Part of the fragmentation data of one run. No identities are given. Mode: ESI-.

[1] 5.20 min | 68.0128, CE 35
50.0024	31
68.0129	100

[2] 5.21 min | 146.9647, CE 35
61.9871	100

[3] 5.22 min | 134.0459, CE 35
92.0241	4
107.0350	20
134.0460	100

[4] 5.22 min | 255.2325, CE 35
255.2326	100

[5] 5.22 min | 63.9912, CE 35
63.9913	100

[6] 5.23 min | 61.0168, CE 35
60.9918	100

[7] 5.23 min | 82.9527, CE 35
66.9580	5
82.9529	100

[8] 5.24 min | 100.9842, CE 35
56.9945	100
60.9918	44
70.0617	10
73.0280	11
73.0901	10

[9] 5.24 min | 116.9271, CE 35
70.1033	1
73.0282	2
84.1029	1
86.9265	1
99.9245	17
116.9273	100

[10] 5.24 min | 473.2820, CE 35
61.9871	1
76.8755	1
82.0624	1
130.1701	1
137.8293	1
148.9409	1
196.2511	1
205.1593	8
205.1696	1
340.1661	1
457.2518	4
473.2823	100

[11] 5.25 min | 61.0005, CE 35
60.9918	100

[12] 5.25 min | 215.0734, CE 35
64.9690	1
65.9570	12
66.9648	20
92.0493	3
93.0525	4
94.0366	1
114.9349	1
126.9038	4
138.0385	3
139.0418	2
142.9964	4
143.9995	5
144.0078	4
147.0997	7
149.1154	11
158.0073	2
159.0106	2
171.0189	1
171.1016	1
179.9296	1
191.2367	1
215.0735	100

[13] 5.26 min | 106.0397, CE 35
59.9952	4
64.0180	11
65.0133	15
69.9943	1
73.0411	1
73.0456	1
73.0715	1
79.0290	1
83.0373	1
101.8736	1
106.0398	100

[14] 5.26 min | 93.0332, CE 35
59.9660	2
65.0114	1
65.0133	2
65.0383	1
65.9973	2
73.0102	4
74.9895	15
75.9609	2
76.9687	3
93.0332	100

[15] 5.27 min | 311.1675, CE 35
53.0637	1
61.9871	4
69.0033	1
158.8259	1
170.0038	1
175.0199	1
183.0113	18
184.0194	3
188.9386	2
311.1684	100

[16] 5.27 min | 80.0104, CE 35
61.9693	100
63.9613	74
68.8890	70

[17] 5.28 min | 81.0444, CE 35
64.0180	5
65.0132	19
81.0445	100

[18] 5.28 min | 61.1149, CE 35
60.9918	100

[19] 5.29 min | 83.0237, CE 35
66.9579	27
83.0238	100

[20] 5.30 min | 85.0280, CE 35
68.9550	78
85.0282	100

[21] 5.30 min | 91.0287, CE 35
50.0024	22
59.0127	10
59.9661	11
74.9895	63
75.9609	13
83.0397	3
91.0289	100

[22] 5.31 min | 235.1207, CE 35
127.1525	1
129.0184	1
149.0963	1
177.0913	32
190.0993	2
203.0711	1
205.0642	1
207.1385	3
216.1023	2
217.0864	4
217.1105	5
218.0944	13
220.0974	6
220.1464	3
235.1211	100

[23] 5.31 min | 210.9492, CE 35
61.9871	100
62.9841	2
63.9612	32
64.9690	56
92.0493	14
126.9039	3
136.0428	14
141.0005	24
146.0964	20
148.1121	34
156.0115	12
210.9492	40

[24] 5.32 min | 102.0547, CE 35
61.9871	73
73.0283	88
76.9240	6
100.0040	5
102.0548	100

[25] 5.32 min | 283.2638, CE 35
283.2639	100

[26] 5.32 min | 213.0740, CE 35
63.9612	10
64.9690	20
65.9684	1
66.9648	1
92.0493	3
93.0526	4
136.0426	3
137.0462	2
141.0004	3
142.0039	5
146.0966	1
147.0997	7
148.1122	1
149.1154	11
156.0115	2
157.0150	2
213.0778	100

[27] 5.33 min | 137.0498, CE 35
65.9972	5
78.9577	6
79.9561	6
83.9060	3
93.0445	13
94.0309	4
108.0320	6
108.0384	9
109.0292	5
109.0355	22
137.0499	100

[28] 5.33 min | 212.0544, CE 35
63.9612	51
64.9690	100
92.0492	31
93.0332	4
134.0271	4
136.0426	23
141.0004	40
146.0964	38
148.1121	60
156.0115	20

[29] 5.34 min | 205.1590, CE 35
56.9946	2
61.9871	1
166.0533	2
189.1274	1
205.1591	100

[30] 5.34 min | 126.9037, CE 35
126.9039	100

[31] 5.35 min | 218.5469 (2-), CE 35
52.2812	14
54.7085	16
72.5400	16
72.5916	15
73.0283	21
83.0126	21
83.0490	59
85.0282	100
88.0391	29
101.0231	22
112.0154	28
113.0232	29
114.4979	16
145.0496	41
150.0772	14
158.7265	18
191.6476	14
194.2571	16
201.0150	15
201.0406	17
206.4706	15
214.1441	17
229.0444	13
237.8341	15
238.6771	15
271.4333	19
342.7270	15
403.4843	18

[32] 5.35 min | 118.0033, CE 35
62.9713	12
65.9972	11
100.9246	37
118.0035	100

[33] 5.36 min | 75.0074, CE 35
52.8246	3
59.9660	31
62.6168	3
75.0074	100

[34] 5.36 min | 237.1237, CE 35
54.0279	1
61.9871	1
66.9159	1
70.0922	1
76.8995	1
84.0721	1
102.9646	1
150.1273	1
159.8322	1
171.0427	1
179.0979	1
193.1337	6
197.8906	1
237.1240	100

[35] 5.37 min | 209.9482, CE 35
61.9871	100
141.0004	5
156.0115	4
209.9484	49

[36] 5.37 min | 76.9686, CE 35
59.9660	3
59.9840	2
76.9687	100

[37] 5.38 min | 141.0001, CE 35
63.9612	87
70.8832	11
74.9925	100
96.0562	11
109.0639	11
141.0005	58

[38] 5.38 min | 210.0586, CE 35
61.9871	100
141.0005	4
156.0115	4
210.0588	6

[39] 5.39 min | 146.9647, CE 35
61.9871	100

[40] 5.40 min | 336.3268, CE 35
56.9386	2
58.0286	6
61.9871	5
168.1729	2
274.8809	3
336.3271	100

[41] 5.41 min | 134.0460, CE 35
65.0132	1
92.0241	4
107.0350	20
134.0460	100

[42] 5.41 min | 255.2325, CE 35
255.2326	100

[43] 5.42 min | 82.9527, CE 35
66.9579	5
82.9528	100

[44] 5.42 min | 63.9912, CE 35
63.9913	100

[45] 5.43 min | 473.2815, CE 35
61.9870	1
205.1588	7
221.1710	2
355.7932	1
457.2510	4
473.2822	100

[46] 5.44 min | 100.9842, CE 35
50.0433	10
56.9945	100
58.0287	13
60.9919	55
71.0997	11

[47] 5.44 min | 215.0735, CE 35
58.9231	1
64.9690	1
65.9570	12
66.9648	22
92.0492	3
93.0526	3
122.8929	1
126.9039	4
136.0229	1
138.0385	3
139.0419	2
142.9961	4
143.9998	5
144.0078	3
147.0998	9
149.1154	13
158.0072	2
159.0110	2
168.1770	1
171.0191	1
171.1019	1
215.0735	100

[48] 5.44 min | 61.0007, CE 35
60.9918	100

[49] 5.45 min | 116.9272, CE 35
71.0490	1
73.0283	2
99.9245	19
116.9273	100

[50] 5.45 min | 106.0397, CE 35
59.9952	5
64.0180	11
65.0133	14
72.9884	1
73.0548	1
73.0742	1
106.0398	100

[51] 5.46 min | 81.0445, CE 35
64.0180	6
65.0132	19
81.0445	100

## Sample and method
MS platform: Q Exactive
Sample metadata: time: 48 hours; method: HILIC negative mode DDA; latitude and longitude as deposited: 48.15 N, 123.01 W; dose: 90 nM; material: marine particulate matter on filter; setting: Puget Sound seawater, 8 m depth, summer; treatment: 13C7,15N-labelled homarine
Project: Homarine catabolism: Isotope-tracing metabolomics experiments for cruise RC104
